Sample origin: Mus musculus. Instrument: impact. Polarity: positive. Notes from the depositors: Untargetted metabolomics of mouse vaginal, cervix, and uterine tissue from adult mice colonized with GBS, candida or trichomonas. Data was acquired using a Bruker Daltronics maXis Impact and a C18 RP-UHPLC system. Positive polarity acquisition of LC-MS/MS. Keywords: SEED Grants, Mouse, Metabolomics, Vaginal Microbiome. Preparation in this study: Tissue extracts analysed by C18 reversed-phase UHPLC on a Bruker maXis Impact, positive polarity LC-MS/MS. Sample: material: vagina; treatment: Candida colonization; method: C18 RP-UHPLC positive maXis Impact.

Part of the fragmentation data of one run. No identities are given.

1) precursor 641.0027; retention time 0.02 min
top (over 50%) at m/z 602.0213.
mid (4 to 15%) at m/z 517.9966 / 538.0164 / 540.0077 / 562.0158 / 582.0207 / 603.0270 / 604.0264 / 622.0299 / 637.9619.

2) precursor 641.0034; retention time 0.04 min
top (over 50%) at m/z 602.0217.
mid (4 to 15%) at m/z 582.0168 / 603.0203 / 637.9835.

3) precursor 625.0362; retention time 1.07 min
top (over 50%) at m/z 622.0293.
high (15 to 50%) at m/z 623.0322.
mid (4 to 15%) at m/z 477.9885 / 540.0057.
low (up to 4%) at m/z 475.9933 / 558.0164.

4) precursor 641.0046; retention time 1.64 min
top (over 50%) at m/z 602.0242.
mid (4 to 15%) at m/z 517.9987 / 540.0052 / 562.0173 / 582.0085 / 603.0231 / 637.9709 / 641.0081.

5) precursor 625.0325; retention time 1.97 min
top (over 50%) at m/z 622.0288.
high (15 to 50%) at m/z 623.0319.
mid (4 to 15%) at m/z 477.9880 / 540.0054.
low (up to 4%) at m/z 475.9930 / 558.0164.

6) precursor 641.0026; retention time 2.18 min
top (over 50%) at m/z 602.0237.
mid (4 to 15%) at m/z 582.0062 / 603.0239 / 622.0362 / 641.0006.

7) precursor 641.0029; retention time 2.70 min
top (over 50%) at m/z 602.0234.
mid (4 to 15%) at m/z 307.9913 / 393.9676 / 455.9954 / 517.9993 / 540.0114 / 562.0077 / 582.0173 / 603.0232 / 641.0021.

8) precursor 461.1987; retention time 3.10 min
top (over 50%) at m/z 461.2018.
high (15 to 50%) at m/z 459.1812.

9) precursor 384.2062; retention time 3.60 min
top (over 50%) at m/z 205.1302.
high (15 to 50%) at m/z 156.1381 / 183.1484.
mid (4 to 15%) at m/z 157.1417 / 178.1205 / 206.1325 / 331.2140 / 384.2061.
low (up to 4%) at m/z 72.0810 / 133.0865 / 184.1521 / 202.1054 / 223.1433 / 360.2516.

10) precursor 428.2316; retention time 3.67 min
top (over 50%) at m/z 428.2321.
high (15 to 50%) at m/z 425.7230.
mid (4 to 15%) at m/z 89.0636 / 133.0852 / 161.0671 / 202.1047 / 251.0755 / 403.7141 / 425.2217.
low (up to 4%) at m/z 331.2173.

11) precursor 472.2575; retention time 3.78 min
top (over 50%) at m/z 472.2574.
high (15 to 50%) at m/z 469.2500.
mid (4 to 15%) at m/z 89.0620 / 102.0927 / 133.0850 / 262.1280 / 403.1948 / 469.7455 / 470.2510.
low (up to 4%) at m/z 144.0750 / 177.1126 / 277.0961.

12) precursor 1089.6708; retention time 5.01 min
top (over 50%) at m/z 120.0804 / 258.1445 / 567.2041.
high (15 to 50%) at m/z 86.1000 / 129.1036 / 136.0741 / 213.0867 / 270.1064 / 298.1046 / 355.1222 / 385.1344 / 426.2339 / 549.1918 / 568.2077 / 698.2376 / 812.4158 / 1039.5404.
mid (4 to 15%) at m/z 155.0742.

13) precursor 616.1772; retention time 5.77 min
top (over 50%) at m/z 616.1772.
high (15 to 50%) at m/z 557.1635.
mid (4 to 15%) at m/z 558.1667 / 614.1816.
low (up to 4%) at m/z 498.1498 / 543.1489 / 555.1694 / 556.1702 / 559.1685.

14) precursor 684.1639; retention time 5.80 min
top (over 50%) at m/z 521.1404 / 656.1689.
high (15 to 50%) at m/z 437.1957 / 522.1414 / 594.1673 / 595.1747 / 657.1738.
mid (4 to 15%) at m/z 438.1964 / 519.1479 / 539.1534 / 579.1548 / 594.1044 / 612.1777 / 613.1812 / 638.1655 / 654.1753 / 658.1752 / 681.4448.

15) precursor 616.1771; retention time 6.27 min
top (over 50%) at m/z 616.1772.
high (15 to 50%) at m/z 557.1632.
mid (4 to 15%) at m/z 540.0063 / 558.1669 / 614.1818.
low (up to 4%) at m/z 184.0758 / 413.9771 / 455.9842 / 475.9950 / 477.9893 / 498.1552 / 499.1501 / 555.1671 / 557.1032 / 558.0145 / 559.1674 / 572.1485 / 573.1637.

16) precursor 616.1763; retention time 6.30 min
top (over 50%) at m/z 616.1777.
high (15 to 50%) at m/z 557.1625.
mid (4 to 15%) at m/z 540.0074 / 558.1680 / 614.1831.
low (up to 4%) at m/z 184.0766 / 351.9599 / 393.9690 / 413.9796 / 415.9682 / 475.9951 / 477.9920 / 555.1607 / 556.1741 / 558.0159 / 559.1707 / 572.1531 / 614.3523.

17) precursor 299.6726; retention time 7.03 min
top (over 50%) at m/z 104.1082 / 184.0720.
high (15 to 50%) at m/z 112.9899 / 124.9988 / 131.0018 / 136.9301 / 154.9409 / 162.9470 / 172.9514 / 180.9580 / 190.9628 / 216.9799 / 228.9775.
mid (4 to 15%) at m/z 86.0966 / 149.0131 / 198.9649 / 210.9662.

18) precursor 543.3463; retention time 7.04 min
top (over 50%) at m/z 487.2791.
high (15 to 50%) at m/z 104.1076 / 146.9809 / 341.3048.
mid (4 to 15%) at m/z 86.0978 / 184.0726 / 342.3073 / 488.2850.
low (up to 4%) at m/z 164.9921 / 477.2260 / 506.3593.

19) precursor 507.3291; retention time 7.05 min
top (over 50%) at m/z 507.3287.
mid (4 to 15%) at m/z 461.2670.
low (up to 4%) at m/z 120.9655 / 142.0549 / 171.0587 / 184.0734 / 195.0041 / 200.1014 / 341.3033 / 342.3089 / 367.3233 / 381.1893 / 421.2230 / 422.2244 / 443.2528 / 462.2142 / 462.2687.

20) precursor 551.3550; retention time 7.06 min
top (over 50%) at m/z 551.3552.
mid (4 to 15%) at m/z 184.0726 / 341.3035 / 367.3200.
low (up to 4%) at m/z 104.1067 / 125.0012 / 186.0845 / 207.9935 / 342.3098 / 461.2634 / 462.2688 / 488.2848 / 489.2835 / 548.2918.

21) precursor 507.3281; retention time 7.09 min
top (over 50%) at m/z 507.3286.
high (15 to 50%) at m/z 367.3209 / 461.2620.
mid (4 to 15%) at m/z 184.0742 / 195.0033 / 341.3053 / 342.3055 / 462.2648.
low (up to 4%) at m/z 104.1075 / 336.3248 / 339.2849 / 361.2185 / 368.3220 / 443.2546 / 461.2017 / 463.2344 / 504.3021 / 505.2959.

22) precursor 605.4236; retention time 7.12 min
top (over 50%) at m/z 605.4238.
mid (4 to 15%) at m/z 184.0728.
low (up to 4%) at m/z 104.1055 / 142.9393 / 185.0731 / 341.3081 / 342.3096 / 465.3576 / 487.2797.

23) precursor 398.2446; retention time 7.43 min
top (over 50%) at m/z 398.2458.
mid (4 to 15%) at m/z 331.2119 / 337.2107 / 339.2191 / 396.2271.
low (up to 4%) at m/z 184.0747.

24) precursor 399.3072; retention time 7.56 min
top (over 50%) at m/z 399.3075.
low (up to 4%) at m/z 175.0107 / 217.1046 / 231.0805 / 313.2134 / 331.2159 / 337.2009 / 339.2199 / 340.3556.

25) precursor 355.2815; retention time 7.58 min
top (over 50%) at m/z 355.2813.
high (15 to 50%) at m/z 184.0733.
mid (4 to 15%) at m/z 264.2678 / 265.2692.
low (up to 4%) at m/z 81.0719 / 124.9993 / 285.1712 / 335.1858.

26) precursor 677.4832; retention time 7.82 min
top (over 50%) at m/z 677.4829.
mid (4 to 15%) at m/z 184.0723.
low (up to 4%) at m/z 177.0940 / 185.0736 / 347.2551 / 351.2249 / 353.2589 / 373.2135 / 385.2829 / 491.3727 / 675.3641.

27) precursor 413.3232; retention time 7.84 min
top (over 50%) at m/z 413.3218.
high (15 to 50%) at m/z 311.2943 / 337.2049.
mid (4 to 15%) at m/z 86.1009 / 163.0174 / 184.0749 / 198.9663 / 295.1981 / 311.2668 / 313.2046 / 319.1998 / 331.2139 / 339.2212 / 357.2294 / 367.1996 / 368.1971.

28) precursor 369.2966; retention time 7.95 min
top (over 50%) at m/z 311.2934 / 369.2973.
high (15 to 50%) at m/z 312.2963.
low (up to 4%) at m/z 367.1958.

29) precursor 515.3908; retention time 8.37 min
top (over 50%) at m/z 515.3918.
mid (4 to 15%) at m/z 478.3294 / 512.2939 / 513.2908 / 513.3351.

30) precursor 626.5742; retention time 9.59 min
top (over 50%) at m/z 623.0313.
high (15 to 50%) at m/z 255.2312 / 269.2475 / 283.2621 / 624.0328 / 626.5747.
mid (4 to 15%) at m/z 270.2513 / 297.2776 / 370.3281 / 478.9880 / 539.9990 / 541.0103 / 542.0118 / 625.0357.
low (up to 4%) at m/z 311.2993 / 475.9955 / 622.0229 / 624.7510.

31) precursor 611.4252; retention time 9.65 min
top (over 50%) at m/z 255.2317 / 283.2628 / 611.4258.
mid (4 to 15%) at m/z 184.0707 / 256.2374 / 284.2639 / 311.2990 / 608.4836.
low (up to 4%) at m/z 104.1111 / 609.4615.

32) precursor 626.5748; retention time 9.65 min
top (over 50%) at m/z 623.0323.
high (15 to 50%) at m/z 255.2330 / 269.2456 / 283.2623 / 624.0356 / 626.5756.
mid (4 to 15%) at m/z 284.2648 / 297.2749 / 311.2916 / 456.9857 / 478.9898 / 541.0080 / 625.0330.
low (up to 4%) at m/z 256.2380 / 370.3314 / 394.9746 / 542.0082 / 559.0191.

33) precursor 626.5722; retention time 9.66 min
top (over 50%) at m/z 623.0325.
high (15 to 50%) at m/z 255.2319 / 269.2475 / 283.2633 / 624.0328 / 626.5737.
mid (4 to 15%) at m/z 256.2342 / 284.2651 / 297.2760 / 311.2938 / 370.3296 / 456.9869 / 478.9868 / 541.0078 / 542.0105 / 559.0187 / 624.4965 / 625.0356.

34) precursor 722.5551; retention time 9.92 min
top (over 50%) at m/z 184.0729.
high (15 to 50%) at m/z 578.5229 / 722.5580.
mid (4 to 15%) at m/z 185.0758 / 577.5187 / 579.5297.
low (up to 4%) at m/z 720.5434 / 720.5907.

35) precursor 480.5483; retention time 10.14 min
top (over 50%) at m/z 480.5481.
mid (4 to 15%) at m/z 478.5312.

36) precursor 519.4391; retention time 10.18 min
top (over 50%) at m/z 519.4390.
high (15 to 50%) at m/z 516.4532.
mid (4 to 15%) at m/z 270.3127 / 517.3806.

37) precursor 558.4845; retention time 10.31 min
top (over 50%) at m/z 558.4857.
low (up to 4%) at m/z 557.4234 / 558.2967.

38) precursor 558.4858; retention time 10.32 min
top (over 50%) at m/z 558.4848.
mid (4 to 15%) at m/z 557.4360 / 558.4262.

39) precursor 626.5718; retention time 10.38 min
top (over 50%) at m/z 269.2468 / 283.2636 / 623.0317 / 626.5742.
high (15 to 50%) at m/z 255.2296 / 284.2637 / 297.2788 / 624.0321 / 624.0904 / 624.4203 / 624.7502.
mid (4 to 15%) at m/z 158.9622 / 256.2342 / 270.2523 / 298.2827 / 311.2932 / 541.0095 / 558.4894.

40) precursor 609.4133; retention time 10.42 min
top (over 50%) at m/z 609.4116.
high (15 to 50%) at m/z 283.2621.
mid (4 to 15%) at m/z 164.9240 / 255.2275 / 284.2627 / 311.2885 / 354.3390 / 606.4677 / 607.4612.

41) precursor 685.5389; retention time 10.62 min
top (over 50%) at m/z 685.5386.
high (15 to 50%) at m/z 683.5237.
mid (4 to 15%) at m/z 311.2930 / 682.5735.
low (up to 4%) at m/z 283.2621 / 297.2796 / 387.2485 / 682.5289 / 683.4303 / 683.5993.

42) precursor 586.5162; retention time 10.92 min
top (over 50%) at m/z 586.5140.
mid (4 to 15%) at m/z 511.3814.

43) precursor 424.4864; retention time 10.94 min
top (over 50%) at m/z 424.4873.
low (up to 4%) at m/z 367.3463 / 422.2410.

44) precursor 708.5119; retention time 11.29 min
top (over 50%) at m/z 495.2668 / 551.3282 / 607.3914 / 663.4527.
high (15 to 50%) at m/z 496.2723 / 552.3315 / 608.3929 / 664.4551.
mid (4 to 15%) at m/z 265.9635 / 439.2043 / 553.3330 / 609.4015 / 665.4661 / 667.4619.

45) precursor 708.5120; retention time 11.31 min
top (over 50%) at m/z 495.2671 / 551.3282 / 607.3937 / 663.4520.
high (15 to 50%) at m/z 496.2658 / 552.3315 / 608.3922 / 664.4599.
mid (4 to 15%) at m/z 265.9597 / 439.2042 / 440.1976 / 553.3329 / 609.4035 / 663.3544 / 665.4554 / 708.5098.
low (up to 4%) at m/z 129.9846.

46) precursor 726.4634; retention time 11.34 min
top (over 50%) at m/z 685.4365.
high (15 to 50%) at m/z 686.4393.
mid (4 to 15%) at m/z 687.4423.

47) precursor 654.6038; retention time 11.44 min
top (over 50%) at m/z 269.2466 / 283.2623 / 297.2796 / 311.2923 / 654.6023.
high (15 to 50%) at m/z 226.9495 / 284.2646.
mid (4 to 15%) at m/z 158.9646 / 243.9431 / 255.2295 / 270.2496 / 283.2203 / 298.2859 / 299.2863 / 312.2987 / 313.2987 / 520.3488.

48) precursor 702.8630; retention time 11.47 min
top (over 50%) at m/z 226.9504.
high (15 to 50%) at m/z 158.9633 / 339.2878 / 362.9279.
mid (4 to 15%) at m/z 90.9764 / 129.9896 / 265.9604 / 266.2824 / 279.2772 / 294.9363 / 311.2985.

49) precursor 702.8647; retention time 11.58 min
top (over 50%) at m/z 226.9500.
high (15 to 50%) at m/z 158.9638 / 339.2866.
mid (4 to 15%) at m/z 90.9760 / 129.9884 / 184.0708 / 294.9345 / 313.3080 / 340.2915 / 362.9316 / 430.9148.

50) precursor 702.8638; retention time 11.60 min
top (over 50%) at m/z 226.9504.
high (15 to 50%) at m/z 158.9628 / 339.2892.
mid (4 to 15%) at m/z 90.9774 / 227.9576 / 265.9611 / 294.9358 / 340.2964 / 362.9277 / 430.9104.
